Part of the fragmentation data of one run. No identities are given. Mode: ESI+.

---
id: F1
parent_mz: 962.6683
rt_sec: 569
mzs: [417.2617,418.2651,473.3241,474.3278,475.3276,495.3101]
intensities: [14,6,100,35,6,10]

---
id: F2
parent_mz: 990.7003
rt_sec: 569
mzs: [417.2646,473.1888,473.3268,474.3264,475.3304,518.3795,519.3897]
intensities: [12,3,100,36,7,54,33]

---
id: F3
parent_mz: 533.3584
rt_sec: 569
mzs: [249.0651,305.1336,306.1348,361.1970,362.2011,417.2612,418.2685,473.3258,495.3089]
intensities: [6,41,9,100,31,26,7,5,19]

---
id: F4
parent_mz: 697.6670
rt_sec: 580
mzs: [107.0712,125.0042,184.0741,207.2041,279.2751,280.2498,321.3192,335.2565,337.2743,338.2749,338.3468,339.3382,360.3229,361.3313,362.3286]
intensities: [4,5,100,4,6,4,10,6,9,4,10,5,90,31,5]

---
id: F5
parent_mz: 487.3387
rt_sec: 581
mzs: [98.9861,127.0183,147.1199,148.9978,155.0128,183.0425,187.0541,263.0854,319.1501,320.1537,341.3040,361.1951,375.2116,376.2164,377.2207,431.2309,431.2704,432.2865]
intensities: [4,7,3,9,7,3,6,44,86,12,9,7,100,27,4,3,11,4]

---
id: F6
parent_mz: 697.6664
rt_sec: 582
mzs: [111.0755,133.1069,149.0931,176.1586,184.0733,207.2152,311.2676,338.3459,360.2852,360.3245,361.3383,467.3351,594.9916]
intensities: [4,5,5,4,100,5,5,10,6,43,9,4,5]

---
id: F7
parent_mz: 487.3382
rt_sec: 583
mzs: [98.9865,127.0174,147.1141,155.0100,183.0382,187.0519,263.0842,264.0870,319.0951,319.1479,320.1514,341.3109,375.2111,376.2163,377.2208,431.2721,432.2859]
intensities: [4,5,4,6,4,7,43,10,4,94,20,9,100,27,5,13,5]

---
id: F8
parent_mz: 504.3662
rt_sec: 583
mzs: [188.0587,201.0965,205.1240,217.8667,263.0487,263.0839,264.0961,270.9731,319.1476,320.1589,321.1675,375.1474,375.2115,376.2142,377.2182,431.2726,432.2738,487.3030,487.3441,488.3468]
intensities: [3,3,4,4,5,18,4,4,39,10,7,4,100,15,4,27,8,5,4,5]

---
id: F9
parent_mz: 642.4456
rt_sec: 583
mzs: [93.0671,109.1009,119.0561,119.0866,120.0902,121.0972,123.1311,129.0571,133.0671,134.0670,135.0826,147.0945,165.1284,173.1325,181.1056,211.2070,212.2094,229.1196,357.2735,585.2225,625.4246]
intensities: [4,3,4,100,12,4,4,7,15,3,14,3,4,3,3,6,3,4,5,3,3]

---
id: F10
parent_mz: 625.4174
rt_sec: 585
mzs: [119.0857,393.9746,413.9923,415.9752,477.9908,540.0144,558.0278,622.0349,623.0358]
intensities: [12,6,4,5,6,14,6,100,25]

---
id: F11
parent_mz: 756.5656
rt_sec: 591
mzs: [121.0987,137.0519,169.1086,184.0758,306.2697,445.2115,480.2886,578.5349,753.5555,756.5699]
intensities: [4,6,5,32,5,4,13,4,4,100]

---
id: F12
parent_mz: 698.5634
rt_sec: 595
mzs: [95.0857,119.0828,135.1227,139.1092,145.1058,155.1124,173.1172,184.0451,184.0768,185.0772,186.1639,193.1279,195.1309,201.1643,262.2550,339.2873]
intensities: [5,7,5,5,11,4,5,4,100,8,6,6,4,5,15,9]

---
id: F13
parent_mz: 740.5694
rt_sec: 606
mzs: [115.0712,177.1303,184.0747,203.1824,243.1783,306.2821,307.2892,324.3018,337.2520,353.2736,462.2885,538.4048,738.5307,740.5765]
intensities: [7,5,26,6,5,38,5,5,8,5,7,6,7,100]

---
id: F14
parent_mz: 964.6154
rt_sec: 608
mzs: [95.0844,163.0558,183.0444,213.1479,222.2323,262.2252,337.2740,338.2810,339.2771,339.2983,340.2800,516.3965,534.2479,601.5185,602.5179,618.5198,619.4778,683.3556,964.6165]
intensities: [6,7,7,6,7,8,33,31,14,21,7,6,9,8,7,21,10,7,100]

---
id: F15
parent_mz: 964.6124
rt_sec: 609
mzs: [85.0279,100.0476,127.0365,167.0544,173.1428,246.2222,265.2430,333.1728,337.2739,338.2811,339.2780,340.2990,464.4186,505.4327,506.3758,507.3873,535.4248,546.9378,568.4297,599.5094,600.5145,601.5161,618.5222,619.5292,634.1351,683.3676,964.6147]
intensities: [4,4,4,5,5,4,7,4,39,44,26,6,3,4,4,4,5,3,4,4,10,11,29,15,4,4,100]

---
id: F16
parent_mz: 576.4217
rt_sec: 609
mzs: [95.0845,251.0533,307.1104,363.1740,364.1771,365.1840,381.1826,419.2410,420.2367,421.2368,475.2928,476.3003]
intensities: [5,19,55,100,35,6,9,55,16,5,5,6]

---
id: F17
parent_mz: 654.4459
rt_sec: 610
mzs: [119.0862,120.0876,123.0922,124.0549,124.0853,125.0872,155.1099,251.0553,251.1386,263.2398,281.1371,307.1102,337.2800,363.1244,363.1764,364.1764,365.1880,419.2405,420.2383,421.2449,475.3026,476.2729,476.3111,652.4063]
intensities: [15,5,10,4,36,7,4,5,4,5,4,41,4,5,100,38,9,70,11,7,10,4,9,8]

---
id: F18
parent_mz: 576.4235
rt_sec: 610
mzs: [201.1732,204.0327,251.0553,262.2526,307.1106,308.0810,308.1154,363.1275,363.1761,364.1708,365.1789,419.2379,420.2397,475.2982,476.2997]
intensities: [4,4,11,5,47,5,7,9,100,13,6,33,9,9,4]

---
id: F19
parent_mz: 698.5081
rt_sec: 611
mzs: [95.0869,111.0428,119.0866,120.0880,129.0557,135.0858,184.0748,185.0804,239.2370,241.1920,337.2774,385.2925,653.4398]
intensities: [6,10,100,10,4,5,46,3,4,3,8,4,7]

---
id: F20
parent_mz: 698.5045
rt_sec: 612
mzs: [119.0859,120.0887,135.0817,184.0750,239.2407,337.2753,385.2991,653.4626]
intensities: [100,11,6,33,6,4,5,5]

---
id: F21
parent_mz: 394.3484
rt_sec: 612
mzs: [120.0805,170.0963,175.1497,194.1011,196.1141,210.1269,211.1302,246.2274,250.1603,252.1785,266.1949,306.2148,308.2529,322.2615,323.2537,394.3491]
intensities: [4,6,4,6,4,7,7,11,6,15,4,11,5,10,8,100]

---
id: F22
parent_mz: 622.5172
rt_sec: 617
mzs: [159.1169,195.1382,199.1667,200.1772,264.2668,265.1846,290.9423,291.9441,311.9492,329.9577,331.9544,351.9730,377.1560,393.9766,394.9606,413.9701,415.9782,416.9599,455.9882,458.0058,475.9948,477.9357,477.9976,478.9887,540.0126,541.0056,558.0197,559.0228]
intensities: [15,12,44,11,9,10,9,8,16,9,16,10,9,25,9,23,30,14,56,10,28,9,50,13,100,19,28,10]

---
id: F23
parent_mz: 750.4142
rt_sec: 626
mzs: [121.0641,184.0759,337.2802,339.3044,341.3022,578.5212,709.3242,709.3896,710.3032,710.3893,711.3869,712.3936,713.3941]
intensities: [3,5,3,3,3,3,12,100,4,53,56,14,3]

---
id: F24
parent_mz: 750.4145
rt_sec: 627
mzs: [184.0733,709.3837,710.3893,711.3839,712.3870]
intensities: [4,100,39,46,12]

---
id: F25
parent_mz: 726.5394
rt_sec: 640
mzs: [81.0369,91.0496,103.0577,109.1029,111.0441,111.1194,119.0862,120.0907,129.0559,133.0642,135.0817,146.9845,149.1344,207.0704,242.2037,245.2350,262.2557,263.2336,264.2411,267.2687,311.2568,315.2491,337.2605,370.2849,413.3291,608.8980,681.4927,682.4554]
intensities: [3,8,3,4,4,6,100,16,7,5,8,3,4,4,4,8,9,11,4,7,6,3,4,4,8,3,5,4]

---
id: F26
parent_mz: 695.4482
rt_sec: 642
mzs: [93.0739,109.1029,111.1209,119.0867,120.0910,121.0975,129.0534,133.0618,135.0830,136.1257,137.1206,151.1099,189.1315,193.1599,277.2080,321.2460,363.1710,419.2477]
intensities: [4,5,4,100,12,3,6,4,5,4,4,4,4,10,4,8,10,4]

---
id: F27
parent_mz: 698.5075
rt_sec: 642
mzs: [117.0643,119.0851,120.0889,129.0537,135.0414,163.8956,184.0784,201.1713,203.1277,208.1418,250.2290,264.2707,265.2753,299.0329,322.2440,413.3513,520.5129,663.4664]
intensities: [6,100,7,6,5,5,21,6,5,5,7,19,13,5,7,8,11,5]

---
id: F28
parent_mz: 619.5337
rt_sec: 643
mzs: [151.0843,222.1992,243.9383,249.1730,260.2308,261.1154,269.9549,290.9228,292.9342,329.9425,331.9561,340.2946,351.8781,361.2638,363.1805,393.9702,433.7022,433.9828,476.0029,477.9955,479.0034,512.0303,537.9541,540.0104,540.9667,558.0222,617.5105]
intensities: [10,8,8,9,8,8,9,9,8,9,9,11,8,9,14,21,8,8,32,49,9,8,10,100,9,45,14]

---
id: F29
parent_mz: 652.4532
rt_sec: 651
mzs: [79.0594,105.0693,109.0981,125.0814,137.1239,317.2160,339.2856,355.2829,363.1658,439.2073,440.1613,440.2087,495.2720,496.2827,497.2562,497.2958,551.1764,551.3300,552.3339,607.3879]
intensities: [8,6,6,6,6,11,9,8,6,37,7,9,100,30,6,6,6,74,22,12]

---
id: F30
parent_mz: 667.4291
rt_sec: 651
mzs: [112.0844,164.9297,264.2755,269.1904,370.3654,439.2083,440.2255,495.2697,496.2731,497.2866,551.3346,552.2350,552.3172,553.3466,607.3957,608.3890,629.3733,634.4986]
intensities: [7,6,11,6,7,29,6,100,34,7,44,5,8,6,10,13,27,6]

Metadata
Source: Mus musculus
Mass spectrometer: maXis
Method: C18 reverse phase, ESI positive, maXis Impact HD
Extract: methanol-water (7:3)
Health: healthy
Material: stomach
Treatment: vehicle gavage
Background: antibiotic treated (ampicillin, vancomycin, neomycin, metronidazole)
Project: Antibiotic Mice All Tissue
Repository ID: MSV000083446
